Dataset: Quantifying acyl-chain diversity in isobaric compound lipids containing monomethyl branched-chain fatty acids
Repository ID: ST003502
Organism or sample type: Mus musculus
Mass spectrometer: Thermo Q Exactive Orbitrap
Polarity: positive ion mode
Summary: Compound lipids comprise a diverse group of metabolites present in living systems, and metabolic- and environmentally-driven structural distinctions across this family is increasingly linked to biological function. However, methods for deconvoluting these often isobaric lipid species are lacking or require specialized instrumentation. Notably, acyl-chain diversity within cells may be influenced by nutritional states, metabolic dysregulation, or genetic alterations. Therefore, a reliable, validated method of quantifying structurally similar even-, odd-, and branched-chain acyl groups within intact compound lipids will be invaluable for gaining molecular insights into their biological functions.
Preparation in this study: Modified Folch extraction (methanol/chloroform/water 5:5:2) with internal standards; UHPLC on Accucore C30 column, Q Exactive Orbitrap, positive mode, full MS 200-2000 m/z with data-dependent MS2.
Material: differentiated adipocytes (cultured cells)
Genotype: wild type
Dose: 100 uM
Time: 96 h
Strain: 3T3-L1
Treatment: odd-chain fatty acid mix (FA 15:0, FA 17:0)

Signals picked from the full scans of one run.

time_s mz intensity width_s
1090 820.7380 7.1e5 2
1090 836.7696 3.9e5 2
1090 876.8008 3.8e5 2
1090 846.7538 3.2e5 2
1090 864.8003 2.8e5 2
1090 818.7224 2.8e5 3
1091 726.5040 2.8e6 6
1091 794.4916 4.2e5 6
1091 784.4621 3.4e5 5
1092 924.2694 1.5e6 6
1092 792.5541 8.2e5 7
1093 822.7531 7.7e5 2
1093 850.7844 6.8e5 2
1093 848.7692 6.6e5 2
1093 820.7380 6.3e5 2
1093 876.8002 3.8e5 3
1093 824.7679 3.6e5 3
1093 791.5272 3.1e5 5
1093 836.7687 2.9e5 4
1094 506.4200 5.4e5 65
1094 776.5188 4.0e5 5
1094 739.5129 3.6e5 5
1096 611.5034 3.1e5 6
1096 811.4808 3.0e5 11
1097 768.4926 1.4e6 7
1097 1482.0503 1.3e6 5
1097 753.0203 9.0e5 5
1097 821.5103 7.1e5 8
1097 1117.2846 5.6e5 5
1097 837.4962 3.5e5 10
1097 1460.0683 1.7e6 5
1098 734.5478 3.9e5 6
1098 820.5067 1.5e6 8
1098 810.4780 6.5e5 10
1099 1153.7196 7.2e5 6
1099 794.5531 5.5e5 6
1099 1175.7006 4.2e5 6
1100 830.5693 3.0e5 8
1101 802.5349 1.5e6 6
1102 762.5061 2.7e6 6
1102 822.7526 3.5e5 3
1102 850.7850 3.0e5 5
1102 784.4887 5.6e5 6
1102 712.4907 5.5e5 6
1103 461.3620 6.3e5 44
1104 724.4909 4.0e5 6
1106 716.5224 3.6e5 7
1108 750.5065 7.6e5 6
1108 531.4074 7.5e5 13
1108 662.4750 3.3e5 6
1110 677.5584 3.1e5 7
1111 792.5532 2.5e6 7
1111 814.5351 5.1e5 6
1113 778.5349 2.0e6 7
1113 742.5376 1.3e6 7
1113 732.4543 1.2e6 6
1113 1375.9754 4.1e5 5
1114 547.4718 8.1e5 6
1114 1397.9569 3.9e5 4
1115 481.4723 3.7e5 6
1115 611.5032 3.5e5 6
1116 714.5035 2.5e6 6
1116 818.5685 9.6e5 6
1116 750.5415 6.1e5 6
1117 760.4881 1.3e6 7
1117 704.5216 9.7e5 8
1118 727.5132 3.1e5 8
1118 782.4678 2.8e5 5
1119 802.5350 2.9e6 6
1119 640.5870 3.5e5 10
1119 703.5746 3.1e5 8
1120 828.5512 5.4e5 8
1121 575.5031 9.9e5 8
1122 599.5027 1.9e6 6
1122 1194.8177 1.2e6 5
1122 808.5071 1.0e6 7
1122 859.5310 4.5e5 6
1122 1099.2860 3.4e5 5
1122 1498.0830 3.3e5 5
1122 881.5154 3.3e5 6
1122 688.5257 3.2e5 5
1123 1436.0687 2.9e6 4
1123 756.4958 1.4e6 7
1123 1458.0501 1.3e6 5
1123 741.0211 7.0e5 5
1123 798.4778 4.4e5 7
1124 907.5292 3.2e5 9
1125 625.5183 1.8e6 9
1125 885.5487 4.5e5 9
1125 902.5735 3.6e5 8
1126 752.5570 5.4e5 6
1127 790.5347 1.8e6 7
1127 1462.0844 1.0e6 5
1127 1484.0663 4.8e5 5
1128 466.5340 3.0e6 5
1128 1488.0991 9.7e5 4
1128 750.5055 9.5e5 6
1128 741.5525 7.9e5 5
1128 714.5426 5.6e5 6
1128 753.5261 5.3e5 8
1128 586.4376 5.3e5 6
1128 1510.0820 4.9e5 5
1128 822.7520 4.0e5 6
1128 809.5711 4.0e5 8
1128 767.0361 3.6e5 5
1128 820.7369 3.5e5 3
1128 998.2877 1.6e6 5
1128 782.5113 9.5e5 7
1128 737.5561 8.6e5 6
1128 687.5584 8.2e5 5
1128 834.5229 7.8e5 8
1128 549.4872 7.0e5 6
1128 673.5421 5.7e5 6
1128 736.4888 4.3e5 7
1128 848.7703 4.0e5 4
1128 850.7860 3.4e5 7
1129 764.5586 7.3e5 6
1129 824.4938 3.6e5 7
1130 536.1649 8.3e5 6
1130 816.5508 8.1e5 6
1131 776.5217 8.8e5 6
1131 576.5071 3.3e5 7
1132 746.5121 3.6e5 5
1132 690.5416 3.1e5 8
1133 726.5064 9.7e5 6
1133 820.5834 3.4e5 7
1134 435.3214 7.9e5 19
1134 708.4963 1.9e6 6
1135 760.4879 9.8e5 7
1135 730.4786 3.9e5 7
1135 782.4701 3.3e5 7
1137 686.5564 5.2e5 6
1137 587.5030 4.1e5 7
1137 709.5416 4.0e5 5
1138 764.5223 2.8e6 8
1138 786.5040 6.1e5 7
1138 313.2732 3.0e5 9
1139 776.5576 4.6e5 6
1139 734.5119 4.1e5 6
1139 613.5187 4.0e5 8
1139 694.4953 2.8e5 6
1139 698.4729 6.9e5 6
1140 685.6234 3.2e5 6
1141 828.5509 2.3e6 6
1141 339.2888 1.5e6 9
1141 792.5497 7.7e5 8
1142 726.5066 2.0e6 6
1142 691.5743 1.7e6 6
1142 778.5350 1.4e6 7
1142 854.5656 4.8e5 7
1142 713.5556 3.9e5 6
1142 696.4959 3.7e5 6
1142 534.5013 3.5e5 19
1142 748.4887 3.4e5 5
1143 746.4699 4.6e5 6
1143 492.4528 3.2e5 20
1144 724.4880 2.0e6 6
1144 561.4873 4.8e5 6
1144 804.5489 1.2e6 8
1144 625.5183 9.6e5 7
1144 776.5806 4.4e5 8
1145 796.5092 4.0e5 5
1145 774.5043 3.7e5 5
1146 752.5216 3.0e6 6
1146 744.4950 7.6e5 6
1146 1412.0650 6.2e5 5
1146 786.5402 6.2e5 5
1146 672.4958 4.0e5 8
1147 722.5103 9.8e5 7
1147 522.5968 6.4e5 8
1147 589.5183 5.2e5 7
1147 884.6056 3.2e5 4
1148 1409.1021 1.4e6 4
1148 741.5273 9.4e5 7
1148 862.6241 8.0e5 5
1148 721.5844 6.3e5 6
1148 816.5502 6.2e5 5
1148 1432.0897 4.5e5 3
1149 790.5734 2.7e6 6
1149 1406.1426 1.9e6 4
1149 1438.0773 1.5e6 4
1149 820.5832 6.8e5 6
1149 890.5746 6.2e5 5
1149 1429.1293 5.1e5 4
1149 676.5264 4.7e5 6
1150 613.5181 3.1e6 6
1150 1457.1026 9.6e5 3
1150 873.5477 8.6e5 7
1150 1526.1164 6.3e5 4
1150 716.5631 4.3e5 10
1150 1106.3192 3.7e5 4
1150 698.5566 6.5e5 7
1150 1502.1126 3.5e5 7
1151 1486.0799 1.9e6 6
1151 1461.1378 5.5e5 9
1151 554.4769 5.4e5 6
1151 1476.0992 3.2e5 5
1152 563.5024 6.5e5 10
1152 734.6266 4.9e5 4
1152 570.5468 4.9e5 6
1152 1120.8084 4.3e5 5
1152 245.0765 4.1e5 7
1153 702.5425 2.7e6 7
1153 752.5576 1.9e6 6
1153 1133.3166 2.9e5 8
1154 1462.1399 4.9e5 7
1155 738.6456 1.7e6 7
1155 728.5228 1.1e6 7
1156 1540.1306 2.8e6 6
1156 734.5122 2.4e6 6
1156 766.5713 1.1e6 6
1156 678.5416 6.8e5 7
1156 728.5595 6.4e5 6
1156 1496.0684 4.6e5 4
1156 786.5792 3.3e5 5
1156 1563.1150 3.0e5 6
1156 564.5058 3.0e5 10
1157 792.5886 9.8e5 6
1157 1512.0950 8.1e5 8
1157 1522.0846 5.1e5 4
1157 1565.1308 3.5e5 5
1157 1146.3222 3.1e5 5
1157 1566.1459 9.7e5 6
1157 778.5732 9.7e5 6
1157 1538.1125 5.7e5 7
1158 804.5506 1.9e6 9
1158 714.5062 9.5e5 6
1158 548.5163 3.3e5 47
1158 822.5841 3.0e5 7
1159 830.5661 1.5e6 7
1159 1072.3067 1.1e6 5
1159 796.5252 6.6e5 14
1159 786.5037 3.8e5 6
1159 812.5213 3.6e5 5
1159 822.5226 3.3e5 16
1159 768.0435 3.0e5 8
1159 848.5380 2.9e5 9
1160 740.5218 3.0e6 6
1160 834.5997 2.3e6 8
1160 751.5719 9.7e5 6
1160 766.5973 7.1e5 6
1160 684.4951 2.8e5 7
1161 429.2396 8.2e5 17
1161 762.5031 3.0e5 5
1162 758.6255 3.6e5 7
1162 726.5393 2.9e5 6
1163 754.5734 2.4e6 7
1163 518.4926 1.9e6 5
1163 601.5184 1.3e6 10
1163 536.5033 1.1e6 6
1163 627.5341 8.2e5 8
1163 774.5031 5.9e5 5
1163 718.5381 5.3e5 9
1163 422.3259 4.5e5 20
1163 534.5006 4.5e5 16
1163 558.4852 3.5e5 6
1163 492.4529 2.9e5 17
1163 339.2887 2.9e5 8
1163 744.4935 1.6e6 6
1163 1480.0708 3.0e5 4
1165 780.5885 1.1e6 7
1165 770.5104 9.0e5 20
1166 682.5610 3.1e6 6
1166 806.5662 1.6e6 8
1166 787.5937 6.4e5 9
1166 803.5421 5.1e5 17
1166 538.5194 4.6e5 6
1166 812.5548 3.4e5 6
1167 520.5085 7.8e5 6
1167 638.6074 3.9e5 7
1167 1449.0716 3.8e5 5
1168 712.4884 1.9e6 7
1168 777.6106 3.1e5 7
1168 791.6264 3.0e5 5
1168 1474.0853 2.9e5 6
1169 816.5893 2.1e6 7
1169 549.4875 1.5e6 7
1169 493.4075 1.0e6 21
1169 792.6113 9.6e5 11
1169 818.6251 4.1e5 7
1169 1380.0062 4.0e5 5
1169 1428.0043 3.5e5 5
1169 447.3955 2.9e5 39
1169 846.5997 2.8e5 6
1170 1406.0212 7.3e5 5
1170 435.3212 4.7e5 17
1170 1430.0191 4.7e5 4
1170 836.6015 3.9e5 11
1170 842.5666 3.8e5 6
1170 818.5642 2.8e5 7
1170 450.3571 2.7e6 20
1170 660.4957 2.4e6 6
1170 738.5036 2.0e6 7
1170 762.5042 1.3e6 6
1170 575.5031 1.3e6 7
1170 1456.0367 7.6e5 5
1170 1432.0336 6.6e5 5
1170 868.6405 6.4e5 6
1170 599.5032 5.3e5 5
1170 1480.0312 3.0e5 3
1171 842.6250 1.2e6 5
1171 603.5341 1.1e6 9
1171 727.5716 9.6e5 6
1171 788.5193 7.4e5 8
1171 668.6179 7.2e5 8
1171 732.4942 5.0e5 5
1171 1482.0487 4.1e5 6
1171 817.6410 3.0e5 7
1173 1436.0669 5.5e5 6
1173 625.5183 3.1e5 7
1174 1440.0998 1.9e6 4
1174 792.5524 1.9e6 8
1174 540.5347 1.6e6 5
1174 522.5967 1.2e6 6
1174 730.5724 8.4e5 8
1174 758.5103 7.7e5 4
1174 686.5118 6.7e5 7
1174 835.6034 6.1e5 9
1174 1478.1172 6.0e5 6
1174 1486.0835 4.3e5 6
1174 1508.0617 3.0e5 6
1175 778.5735 9.7e5 6
1175 1462.0823 4.3e5 6
1176 909.5472 7.2e5 5
1176 830.5682 6.5e5 6
1176 1528.1311 5.1e5 4
1176 836.5406 3.8e5 22
1176 887.5630 1.8e6 7
1176 904.5896 1.3e6 7
1176 1530.1460 9.9e5 8
1176 1504.1303 6.7e5 9
1176 1489.0977 3.1e5 4
1176 752.6046 3.0e5 5
1177 1554.1448 1.0e6 6
1178 739.5737 8.0e5 7
1178 850.7828 4.2e5 3
1179 509.5037 2.4e6 6
1179 610.1832 8.7e5 12
1179 1464.1623 8.7e5 3
1179 610.6229 8.6e5 8
1179 784.5258 8.1e5 15
1179 611.1835 6.6e5 11
1179 596.6092 6.3e5 9
1179 612.1825 4.5e5 12
1180 1512.1370 1.3e6 6
1180 568.4934 5.2e5 7
1180 232.2351 3.1e5 6
1180 1141.8329 3.1e5 7
1180 769.0525 3.0e5 9
1181 1462.1224 1.2e6 5
1182 1542.1491 1.6e6 6
1182 1538.1544 8.2e5 6
1182 788.5569 6.2e5 9
1182 1488.1369 5.2e5 5
1182 513.5364 2.3e6 7
1182 800.5771 4.2e5 6
1182 1496.0921 3.6e5 3
1183 531.5471 1.3e6 7
1183 1568.1671 5.4e5 6
1184 1516.0672 3.6e5 3
1185 818.5663 1.4e6 8
1185 506.4928 1.4e6 7
1185 818.6054 1.4e6 8
1185 524.5033 7.2e5 7
1186 780.6133 2.7e6 7
1186 728.5223 2.1e6 9
1186 1148.3260 1.4e6 4
1186 770.5091 1.4e6 7
1186 1146.3266 1.3e6 4
1186 796.5241 8.2e5 7
1186 848.7701 6.0e5 3
1186 814.5724 5.6e5 8
1186 850.7841 5.2e5 3
1186 820.7383 5.2e5 4
1186 800.5184 4.1e5 7
1186 826.5940 4.1e5 5
1186 844.5813 3.8e5 5
1187 429.2398 8.2e5 6
1187 802.5922 5.5e5 7
1187 803.5427 4.6e5 6
1187 435.3213 4.5e5 6
1187 724.5685 4.5e5 8
1187 720.4944 4.0e5 6
1188 762.5263 8.7e5 14
1188 875.5646 8.4e5 4
1188 702.5874 7.3e5 8
1188 341.3044 3.2e5 11
1188 554.5140 3.1e5 5
1189 536.5036 1.1e6 5
1189 656.5240 9.4e5 8
1189 596.4884 9.1e5 9
1189 892.5910 5.2e5 5
1189 339.2889 3.2e5 6
1189 661.4791 2.8e5 6
1190 740.5557 2.4e6 5
1190 678.5057 1.7e6 6
1190 743.6071 1.3e6 6
1190 806.6253 9.1e5 11
1190 739.5469 8.1e5 7
1190 820.5813 4.7e5 5
